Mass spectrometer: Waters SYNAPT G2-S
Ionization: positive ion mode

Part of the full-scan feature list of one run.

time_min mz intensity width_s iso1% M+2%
12.89 114.081 5.3e2 25 - -
12.89 182.766 5.3e2 11 - -
12.90 182.781 8.9e2 7 - -
12.90 182.731 7.1e2 10 - -
12.93 115.892 6.9e2 13 - -
12.93 115.878 6.5e2 10 - -
12.93 115.701 5.8e2 12 - -
12.95 115.796 7.6e2 13 - -
12.95 115.862 5.6e2 16 - -
12.97 182.655 6.5e2 18 - -
12.97 182.162 6.1e2 8 - -
12.97 115.394 5.5e2 14 - -
12.97 182.144 5.5e2 9 - -
13.00 182.716 6.0e2 28 - -
13.00 115.277 5.4e2 17 - -
13.02 182.751 7.5e2 23 - -
13.02 114.101 5.1e2 13 - -
13.02 182.798 5.1e2 6 - -
13.03 226.106 9.1e2 30 - -
13.03 115.708 8.9e2 17 - -
13.03 115.787 8.2e2 12 - -
13.03 182.679 7.3e2 7 - -
13.03 182.634 5.9e2 8 - -
13.05 182.686 7.1e2 4 - -
13.05 182.701 6.5e2 24 - -
13.05 182.193 5.7e2 15 - -
13.05 182.810 5.2e2 20 - -
13.07 115.774 7.1e2 10 - -
13.09 115.269 9.8e2 15 - -
13.09 115.301 7.3e2 17 - -
13.09 182.907 6.8e2 13 - -
13.09 114.047 6.8e2 16 - -
13.09 182.803 6.2e2 13 - -
13.10 115.727 6.0e2 15 - -
13.10 115.664 5.9e2 17 - -
13.10 182.564 5.9e2 15 - -
13.10 182.771 5.6e2 22 - -
13.10 182.244 5.3e2 9 - -
13.12 115.739 9.3e2 7 - -
13.12 182.650 7.9e2 15 - -
13.12 182.729 7.5e2 3 - -
13.12 182.824 7.0e2 11 - -
13.12 182.832 5.8e2 26 - -
13.12 115.356 5.3e2 8 - -
13.14 115.753 1.0e3 5 - -
13.14 115.604 5.3e2 17 - -
13.14 115.424 5.3e2 19 - -
13.15 115.820 8.1e2 12 - -
13.15 115.722 6.2e2 16 - -
13.15 115.920 5.6e2 11 - -
13.15 115.873 5.4e2 12 - -
13.17 115.766 1.0e3 8 - -
13.17 115.376 7.5e2 6 - -
13.17 115.311 7.3e2 12 - -
13.17 115.214 6.2e2 13 - -
13.17 182.615 5.7e2 22 - -
13.17 115.364 5.4e2 12 - -
13.17 182.057 5.1e2 9 - -
13.20 115.780 1.1e3 7 - -
13.20 115.731 9.3e2 10 - -
13.20 115.748 7.7e2 4 - -
13.20 115.646 7.4e2 12 - -
13.20 115.711 7.3e2 12 - -
13.20 182.100 6.7e2 10 - -
13.20 115.687 6.2e2 8 - -
13.22 115.336 7.0e2 11 - -
13.23 115.736 6.2e2 15 - -
13.23 182.882 6.0e2 7 - -
13.23 182.786 6.0e2 43 - -
13.25 115.836 1.0e3 7 - -
13.25 182.128 5.5e2 9 - -
13.25 182.793 5.2e2 7 - -
13.27 115.844 6.8e2 11 - -
13.27 115.865 6.3e2 20 - -
13.29 115.793 8.4e2 14 - -
13.29 115.651 5.7e2 12 - -
13.30 182.652 8.3e2 7 - -
13.32 182.637 6.0e2 12 - -
13.34 115.888 6.1e2 14 - -
13.35 115.692 6.8e2 32 - -
13.35 115.878 5.5e2 8 - -
13.35 115.343 5.4e2 7 - -
13.39 115.752 5.1e2 8 - -
13.41 115.365 5.3e2 12 - -
13.42 115.358 5.4e2 19 - -
13.44 315.082 1.1e3 72 - -
13.44 115.415 5.8e2 5 - -
13.44 115.698 5.6e2 22 - -
13.44 115.634 5.3e2 18 - -
13.47 115.744 1.0e3 16 - -
13.47 115.717 6.8e2 10 - -
13.52 115.342 7.0e2 5 - -
13.52 182.665 5.6e2 8 - -
13.52 115.742 5.4e2 9 - -
13.54 115.682 6.2e2 19 - -
13.55 182.603 5.0e2 6 - -
13.61 115.785 5.2e2 6 - -
13.61 182.640 5.1e2 13 - -
13.62 115.754 8.3e2 14 - -
13.64 115.771 5.3e2 8 - -
13.66 115.873 5.5e2 14 - -
13.67 385.144 5.2e2 37 - -
13.79 297.143 1.7e4 27 - -
13.79 236.148 1.2e3 18 - -
13.79 136.061 7.4e2 19 - -
13.79 401.118 6.7e2 81 19 -
13.81 687.200 1.1e3 17 - -
13.82 836.241 6.2e2 7 - -
13.84 226.106 1.0e3 23 - -
13.86 304.298 1.3e4 88 22 4
13.86 298.146 2.9e3 18 16 -
13.93 212.236 5.2e2 27 - -
13.96 758.216 1.7e4 18 67 56
14.01 832.234 2.2e4 15 76 61
14.01 487.503 1.6e3 17 - -
14.06 612.178 9.8e2 27 - -
14.07 516.538 7.2e2 20 - -
14.13 342.016 6.1e2 21 - -
14.14 515.535 3.3e3 26 - -
14.14 341.016 1.4e3 63 - -
14.27 570.593 1.3e3 23 58 -
14.29 326.964 9.2e2 22 - -
14.29 268.977 5.5e2 32 - -
14.33 355.068 2.6e3 206 - -
14.34 281.050 2.0e3 202 30 -
14.34 415.034 1.3e3 99 43 -
14.36 266.998 7.1e2 70 - -
14.36 808.732 5.3e2 7 53 -
14.38 356.068 9.6e2 33 - -
14.41 688.194 1.0e3 33 - -
14.41 429.086 5.4e2 47 - -
14.43 848.763 5.1e2 17 - -
14.45 357.065 7.0e2 54 - -
14.46 207.031 7.1e2 51 - -
14.46 796.729 6.1e2 15 - -
14.46 843.676 5.7e2 13 34 -
14.48 824.765 7.7e2 12 31 -
14.48 822.747 6.7e2 13 - -
14.48 810.746 5.8e2 20 - -
14.54 522.593 1.4e3 24 38 -
14.71 357.069 5.4e2 9 - -
14.73 551.628 3.6e3 47 - -
14.81 538.160 6.9e2 21 - -
14.83 550.625 9.1e3 49 - -
14.85 552.631 8.8e2 21 - -
14.86 780.143 6.1e2 6 - -
14.91 763.214 7.0e2 22 - -
15.15 401.215 5.9e2 16 27 -
15.18 836.238 8.7e2 18 - -
15.23 269.301 6.5e2 18 - -
15.35 614.175 6.4e2 17 - -
15.37 326.376 8.1e2 46 29 -
15.38 686.197 7.0e3 202 43 -
15.38 536.162 2.5e3 179 - -
15.38 762.213 1.7e3 59 41 -
15.38 781.144 5.8e2 12 - -
15.40 503.103 5.5e2 17 - -
15.42 169.133 6.5e2 50 - -
15.42 689.196 5.6e2 27 - -
15.43 685.199 9.1e3 189 - -
15.43 538.160 8.5e2 32 - -
15.49 684.198 1.4e4 195 - -
15.49 194.153 6.9e2 20 - -
15.49 226.179 5.9e2 19 - -
15.50 613.178 1.4e3 64 - -
15.50 528.511 5.2e2 20 - -
15.52 688.196 1.5e3 57 - -
15.52 269.302 8.1e2 88 - -
15.54 423.196 8.2e2 37 - -
15.55 530.525 5.2e2 13 - -
15.57 459.473 2.3e3 172 23 -
15.59 285.333 8.1e2 71 - -
15.59 570.593 5.6e2 14 57 -
15.59 402.406 5.6e2 29 - -
15.62 837.228 5.3e2 29 - -
15.67 780.147 5.5e2 16 - -
15.70 781.144 6.0e2 19 - -
15.72 763.212 6.9e2 37 - -
15.72 707.124 5.3e2 9 - -
15.82 688.192 1.3e3 17 38 15
15.89 516.538 6.9e2 38 - -
16.02 221.083 5.1e2 10 - -
16.06 781.149 5.6e2 9 55 -
16.22 357.067 5.7e2 4 - -
16.42 610.180 9.3e3 215 52 -
16.42 836.234 1.2e3 32 - -
16.44 614.176 7.0e2 28 27 -
16.44 357.065 6.2e2 28 - -
16.46 537.162 1.3e3 73 - -
16.46 341.016 1.0e3 60 - -
16.46 258.278 5.3e2 13 - -
16.48 762.214 1.3e3 40 46 -
16.49 799.243 8.0e2 30 - -
16.51 781.148 8.0e2 13 - -
16.53 208.169 1.8e3 177 - -
16.53 780.146 8.5e2 46 - -
16.54 800.241 7.0e2 18 - -
16.58 460.476 5.7e2 22 - -
16.63 612.179 3.8e3 228 - -
16.63 130.159 9.0e2 26 - -
